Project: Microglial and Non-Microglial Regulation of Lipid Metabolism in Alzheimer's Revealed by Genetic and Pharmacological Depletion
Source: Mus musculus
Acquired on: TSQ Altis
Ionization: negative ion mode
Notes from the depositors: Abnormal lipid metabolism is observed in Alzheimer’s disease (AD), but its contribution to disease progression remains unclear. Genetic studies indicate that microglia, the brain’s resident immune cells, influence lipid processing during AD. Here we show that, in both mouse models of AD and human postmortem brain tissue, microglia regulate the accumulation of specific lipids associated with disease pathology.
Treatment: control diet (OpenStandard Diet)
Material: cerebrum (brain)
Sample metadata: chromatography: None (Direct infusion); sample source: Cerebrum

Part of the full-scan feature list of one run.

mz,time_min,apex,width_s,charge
643.1,0.73,2.9e4,10,-
613.2,0.73,2.9e4,8,-
904.9,0.73,2.8e4,6,-
908.2,0.73,2.7e4,8,-
959.0,0.75,4.2e4,20,-
682.5,0.75,4.2e4,5,-
675.0,0.75,4.0e4,14,-
658.2,0.75,3.9e4,11,-
668.0,0.75,3.9e4,7,-
953.1,0.75,3.6e4,10,-
603.2,0.75,3.6e4,7,-
760.0,0.75,3.3e4,6,-
957.3,0.75,3.3e4,10,-
690.1,0.75,3.2e4,10,-
946.5,0.75,3.1e4,15,-
715.8,0.75,3.0e4,9,-
963.7,0.75,2.9e4,6,-
665.8,0.75,2.7e4,12,-
929.8,0.75,2.3e4,5,-
749.1,0.76,5.1e4,18,-
784.8,0.76,4.0e4,13,1
831.4,0.76,4.0e4,8,-
713.0,0.76,3.6e4,7,-
996.7,0.76,3.2e4,7,-
897.8,0.76,2.3e4,5,-
767.0,0.78,7.3e4,12,-
771.3,0.78,4.9e4,6,-
744.0,0.78,4.4e4,4,-
775.3,0.78,4.3e4,16,-
637.1,0.78,4.1e4,10,-
900.1,0.78,4.1e4,5,-
832.9,0.78,3.8e4,5,-
890.9,0.78,3.6e4,12,-
861.8,0.78,3.3e4,12,-
856.4,0.78,2.9e4,6,-
950.5,0.78,2.8e4,9,-
634.6,0.78,2.7e4,6,-
911.3,0.78,2.7e4,14,-
775.0,0.79,6.7e4,7,-
794.7,0.79,5.2e4,17,-
701.2,0.79,5.0e4,4,-
601.5,0.79,4.4e4,8,-
828.4,0.79,3.7e4,15,-
628.1,0.79,3.7e4,14,-
866.8,0.79,3.7e4,17,-
892.4,0.79,3.6e4,5,-
986.9,0.79,3.5e4,12,-
915.4,0.79,3.3e4,14,-
740.5,0.79,3.3e4,6,-
998.2,0.79,3.2e4,12,-
880.4,0.79,3.2e4,4,-
609.6,0.79,3.0e4,14,-
631.4,0.79,3.0e4,9,-
897.3,0.79,2.9e4,13,-
878.1,0.79,2.8e4,9,-
717.5,0.79,2.7e4,10,-
784.1,0.80,4.9e4,6,-
755.1,0.80,4.8e4,27,-
739.9,0.80,4.5e4,18,-
620.5,0.80,4.3e4,4,-
928.1,0.80,4.3e4,7,1
853.2,0.80,4.2e4,6,-
947.1,0.80,4.1e4,13,-
716.2,0.80,3.3e4,12,-
843.9,0.80,2.4e4,7,-
666.2,0.80,2.1e4,5,-
969.8,0.80,2.0e4,5,-
994.6,0.80,2.0e4,6,-
952.3,0.80,1.9e4,6,-
765.6,0.82,4.7e4,4,-
838.1,0.82,4.2e4,10,-
863.9,0.82,4.0e4,8,-
847.6,0.82,3.8e4,10,-
780.7,0.82,3.6e4,10,1
917.6,0.82,3.2e4,3,-
871.3,0.82,3.1e4,5,-
984.4,0.82,2.5e4,6,1
637.6,0.82,2.1e4,8,-
616.5,0.82,1.3e4,7,-
885.4,0.83,7.1e4,15,-
815.9,0.83,4.9e4,16,-
817.5,0.83,4.1e4,13,-
625.1,0.83,4.0e4,21,-
796.0,0.83,3.8e4,10,-
830.4,0.83,3.6e4,5,-
644.2,0.83,3.4e4,10,-
969.5,0.83,3.2e4,8,1
739.4,0.83,3.1e4,6,-
609.1,0.84,5.0e4,13,-
763.7,0.84,4.5e4,10,-
867.4,0.84,3.5e4,14,-
987.4,0.84,3.1e4,8,1
615.8,0.84,2.9e4,14,-
989.0,0.84,2.4e4,5,-
605.4,0.84,1.8e4,6,-
673.6,0.84,1.8e4,7,-
925.1,0.86,4.0e4,6,-
869.1,0.86,3.5e4,22,-
604.4,0.86,2.4e4,8,-
875.6,0.86,2.2e4,3,-
649.6,0.86,2.2e4,6,-
997.1,0.87,4.0e4,6,-
751.9,0.87,3.7e4,7,-
947.6,0.87,3.7e4,22,-
680.9,0.87,3.6e4,7,-
691.9,0.87,3.5e4,11,-
964.2,0.87,3.4e4,10,-
886.2,0.87,3.4e4,8,-
944.4,0.87,3.3e4,10,-
843.6,0.87,3.1e4,5,-
831.0,0.87,2.8e4,6,-
638.9,0.87,2.7e4,4,-
741.8,0.87,2.6e4,9,-
601.9,0.87,2.5e4,6,-
927.7,0.87,2.4e4,8,-
929.2,0.87,1.8e4,3,-
636.7,0.87,1.8e4,6,-
671.2,0.88,4.3e4,9,-
909.1,0.88,3.7e4,7,-
931.0,0.88,3.5e4,5,-
642.7,0.88,3.4e4,10,-
912.6,0.88,3.4e4,5,-
675.7,0.88,3.3e4,11,-
981.4,0.88,3.3e4,10,-
683.5,0.88,2.7e4,8,-
958.5,0.88,2.7e4,10,-
982.2,0.90,3.8e4,4,-
975.1,0.90,3.5e4,3,-
712.2,0.90,3.2e4,4,-
658.2,0.90,3.0e4,4,-
873.7,0.90,2.1e4,6,-
657.2,0.91,4.0e4,5,-
952.7,0.91,3.9e4,7,-
770.8,0.91,3.9e4,4,-
801.7,0.91,3.5e4,17,-
682.8,0.91,3.1e4,6,-
899.7,0.91,2.9e4,6,-
656.4,0.91,2.3e4,8,-
624.6,0.91,2.2e4,5,-
644.8,0.92,5.5e4,11,-
733.5,0.92,5.1e4,8,-
769.6,0.92,4.2e4,7,-
751.0,0.92,4.1e4,8,-
905.3,0.92,3.9e4,8,1
608.8,0.92,2.6e4,7,-
934.2,0.94,4.4e4,10,-
745.7,0.94,4.0e4,11,-
803.7,0.94,3.1e4,4,-
902.9,0.94,2.8e4,7,-
906.9,0.94,2.7e4,7,-
999.4,0.94,2.5e4,3,-
841.5,0.94,2.3e4,6,-
694.6,0.95,3.2e4,6,-
784.4,0.95,2.7e4,7,-
612.0,0.96,2.4e4,7,-
917.1,0.98,2.4e4,6,-
